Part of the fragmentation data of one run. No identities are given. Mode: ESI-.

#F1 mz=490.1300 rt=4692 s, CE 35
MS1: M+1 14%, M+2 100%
452.311:2 454.178:100

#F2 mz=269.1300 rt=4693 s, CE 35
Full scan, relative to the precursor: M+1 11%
83.883:4 127.094:5 128.922:6 132.914:5 169.013:19 181.013:3 184.009:6 185.112:8 197.139:5 201.069:14 207.183:34 211.118:17 223.142:8 223.964:7 225.139:35 227.232:16 230.756:10 232.882:15 237.048:2 241.162:8 251.286:100 252.109:4 253.032:7

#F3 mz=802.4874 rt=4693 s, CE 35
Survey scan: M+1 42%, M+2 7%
275.280:2 294.314:38 299.337:2 311.165:6 329.231:100 330.373:9 465.331:7 472.207:3 482.170:3 485.311:3 508.547:13 509.404:2 524.631:3 526.421:43 527.453:15 682.748:2 689.203:3 729.241:4 767.180:5

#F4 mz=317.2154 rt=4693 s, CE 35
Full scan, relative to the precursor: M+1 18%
299.241:100 301.289:4

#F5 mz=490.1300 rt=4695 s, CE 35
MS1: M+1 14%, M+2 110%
452.342:3 454.192:100 455.157:3

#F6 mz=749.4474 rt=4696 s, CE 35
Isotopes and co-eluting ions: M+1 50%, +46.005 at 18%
329.340:13 389.463:18 391.364:7 395.295:13 405.679:12 439.472:70 441.263:16 446.206:7 455.251:8 485.449:10 496.340:20 509.440:100 537.408:53 599.505:99 606.927:8 621.507:7 665.288:12 668.391:10 674.550:12 689.326:7 690.530:6 703.575:17 705.622:8 711.252:7 712.834:10 713.851:35 731.406:10 733.424:16

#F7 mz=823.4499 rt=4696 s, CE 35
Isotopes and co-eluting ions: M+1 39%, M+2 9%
249.215:7 407.237:6 465.474:28 483.358:21 485.398:13 535.689:3 553.664:33 581.389:4 599.166:9 607.504:4 629.762:4 637.286:4 643.439:100 649.115:3 661.343:22 736.125:7 749.818:7 755.626:5 759.020:6 763.037:4 766.689:5 776.820:4 777.671:28 779.442:9 787.199:9 790.533:5 797.646:4 805.252:4

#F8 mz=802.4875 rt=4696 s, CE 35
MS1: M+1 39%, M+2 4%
293.273:100 294.306:14 329.321:25 330.318:9 472.130:4 508.381:8 526.343:24 527.434:8

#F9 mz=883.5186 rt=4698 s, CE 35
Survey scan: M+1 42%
255.213:6 293.311:2 329.289:100 391.316:10 465.319:50 553.298:12 571.414:9 627.385:40 645.417:5 721.514:13 725.461:2 823.676:5 832.413:4 847.595:2 849.631:3

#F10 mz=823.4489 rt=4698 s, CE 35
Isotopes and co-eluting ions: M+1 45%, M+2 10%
375.448:3 437.389:7 446.898:9 453.279:6 457.673:7 465.522:20 485.533:40 497.653:7 507.506:9 553.545:21 554.642:4 563.228:4 567.615:4 581.474:10 599.408:11 607.430:3 643.458:100 661.470:30 728.952:5 749.524:10 763.344:3 776.536:5 777.769:12 778.695:5 779.603:4 787.300:3 804.487:13 816.912:3

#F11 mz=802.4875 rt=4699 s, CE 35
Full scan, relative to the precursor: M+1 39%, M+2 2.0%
293.343:100 311.341:2 329.326:34 508.297:6 526.379:30 784.444:3

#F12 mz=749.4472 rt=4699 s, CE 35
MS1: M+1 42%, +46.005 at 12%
335.391:3 407.758:4 417.873:4 421.444:5 439.428:36 441.532:8 509.484:100 537.503:4 599.406:75 612.653:3 617.350:7 620.969:3 691.129:8 703.484:7 731.317:3 733.983:5

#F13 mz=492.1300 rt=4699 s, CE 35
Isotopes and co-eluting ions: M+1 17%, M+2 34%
454.289:53 455.424:23 456.237:100

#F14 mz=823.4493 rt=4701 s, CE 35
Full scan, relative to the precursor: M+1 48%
329.336:5 336.937:6 409.408:13 457.542:5 467.526:3 483.380:7 485.499:38 525.511:8 527.443:9 545.455:8 553.484:23 625.346:10 625.956:3 643.430:100 661.626:16 672.753:6 714.700:3 722.957:6 761.588:6 762.486:19 776.962:10 777.594:6 779.285:7 786.578:11 794.515:5 805.043:9 805.699:3 808.831:4

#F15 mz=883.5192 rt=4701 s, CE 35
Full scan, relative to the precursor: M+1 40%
297.189:3 329.277:100 330.717:2 391.313:8 465.256:32 553.473:10 571.388:12 627.387:26 645.432:3 721.516:15 823.552:4 824.501:3 832.543:3 833.498:3

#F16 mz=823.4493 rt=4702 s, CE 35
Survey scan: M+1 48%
279.106:3 319.122:4 409.398:3 410.398:3 453.525:5 465.384:17 480.379:4 485.590:38 486.486:11 489.468:3 535.270:3 553.410:24 554.503:14 563.414:4 581.590:7 599.562:5 626.512:3 643.421:100 644.562:32 661.408:16 662.175:7 727.446:7 761.136:3 762.303:4 778.779:9 779.638:6 787.961:4 806.120:3

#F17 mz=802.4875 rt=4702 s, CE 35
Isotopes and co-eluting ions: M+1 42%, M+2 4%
293.347:100 295.194:2 327.301:5 329.270:45 471.513:2 508.261:5 526.303:20 736.107:4

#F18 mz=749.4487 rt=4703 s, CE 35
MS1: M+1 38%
249.219:2 267.231:5 289.116:5 323.179:2 391.460:8 423.302:3 439.458:65 442.219:5 457.774:3 458.821:4 475.377:4 478.987:4 495.945:3 509.598:100 510.728:5 535.596:3 537.527:13 553.196:8 555.950:5 599.534:74 665.254:3 686.120:4 703.581:5 713.131:10 730.668:6 734.332:2

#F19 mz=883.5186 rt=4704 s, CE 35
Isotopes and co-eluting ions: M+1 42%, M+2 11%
297.087:4 315.055:2 329.283:100 391.458:7 465.331:53 553.374:18 571.426:26 627.363:34 645.351:6 646.009:3 721.433:17 725.496:2 823.477:11 824.506:4 825.552:3 830.671:3 831.794:2 832.490:3 833.498:3

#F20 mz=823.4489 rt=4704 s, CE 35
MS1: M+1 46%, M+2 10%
319.280:2 337.125:3 409.415:9 410.282:4 453.514:9 454.447:3 467.475:3 485.327:31 486.394:8 497.664:2 525.232:5 527.476:5 553.420:21 554.495:9 580.971:3 581.676:6 582.472:3 600.395:3 625.438:2 643.483:100 644.539:34 661.579:10 662.546:3 761.496:3 777.501:6 779.580:2 805.491:4

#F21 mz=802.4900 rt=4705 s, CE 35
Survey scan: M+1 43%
293.331:100 295.370:3 311.276:3 312.286:3 327.356:2 329.370:41 490.405:5 508.651:3 524.428:2 526.247:20 706.569:2 755.527:3 784.384:4

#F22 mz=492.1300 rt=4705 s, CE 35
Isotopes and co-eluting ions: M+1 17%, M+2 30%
454.226:47 455.289:29 456.221:100

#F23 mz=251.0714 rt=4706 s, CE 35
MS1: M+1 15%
96.004:2 97.136:4 122.889:4 151.989:4 152.928:6 169.001:10 179.183:10 180.791:10 183.218:21 191.211:4 207.094:46 207.984:15 213.057:4 215.007:100 222.063:25 223.171:23 223.920:3 233.152:37 235.140:6

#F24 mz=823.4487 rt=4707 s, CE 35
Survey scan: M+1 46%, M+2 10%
337.180:7 409.698:5 453.466:6 465.557:21 466.435:7 485.408:66 486.426:7 511.022:4 525.933:4 527.500:8 553.555:25 554.623:6 581.557:11 599.476:10 600.550:5 625.302:6 642.900:12 643.516:100 644.589:39 661.664:7 662.635:7 761.514:5 763.604:3 777.667:6 778.812:3 779.552:3 780.622:5 805.538:5

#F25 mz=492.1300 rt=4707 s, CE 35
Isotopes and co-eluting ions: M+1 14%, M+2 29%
454.194:46 455.212:26 456.306:100

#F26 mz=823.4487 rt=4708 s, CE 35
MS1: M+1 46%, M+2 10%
319.303:3 337.190:4 465.705:19 466.441:5 485.440:13 486.506:32 496.745:5 507.075:6 508.560:4 510.948:3 527.431:4 554.433:2 564.510:3 581.903:9 582.558:11 583.414:2 598.673:8 626.149:8 643.429:16 644.562:100 645.502:26 661.565:4 662.544:11 663.510:3 762.603:4 778.402:11 779.278:6 789.340:6

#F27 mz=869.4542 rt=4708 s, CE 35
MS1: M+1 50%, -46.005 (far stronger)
535.394:18 599.626:21 601.589:12 651.043:7 669.507:6 713.230:20 754.151:48 755.390:17 781.525:25 783.550:13 786.846:9 792.527:15 808.511:7 809.577:24 811.277:20 818.759:22 819.671:19 823.401:100 826.489:12 831.140:32 833.079:6 850.364:28 851.065:9 851.708:8

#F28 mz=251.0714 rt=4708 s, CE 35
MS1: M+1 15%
80.884:5 98.961:4 136.932:4 149.171:13 151.196:3 160.873:19 167.197:12 167.965:2 168.879:8 177.123:3 194.045:4 204.993:11 206.055:8 208.123:46 212.873:3 214.962:100 216.171:6 222.181:16 223.164:53 224.105:12 232.203:9 233.145:35 236.229:5 241.106:4

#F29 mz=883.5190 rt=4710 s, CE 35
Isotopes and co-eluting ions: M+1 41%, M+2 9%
255.297:9 297.158:5 329.243:100 330.346:19 391.351:12 409.417:2 465.318:27 466.419:9 553.291:18 554.364:3 571.373:19 572.444:5 627.391:29 628.506:8 645.588:3 721.510:16 722.493:5 725.422:2 824.500:7

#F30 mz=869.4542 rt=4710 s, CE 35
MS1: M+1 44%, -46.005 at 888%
526.863:13 529.331:32 535.511:23 551.452:26 572.556:52 607.053:22 729.561:16 749.270:10 795.145:16 818.544:77 819.963:59 825.110:39 830.983:13 832.821:8 851.379:100 852.334:39

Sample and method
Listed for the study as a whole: food metagenome, blank sample
MS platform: LTQ-FT (Thermo Fisher Scientific)
This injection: food: Tofu; organism: food metagenome
Project: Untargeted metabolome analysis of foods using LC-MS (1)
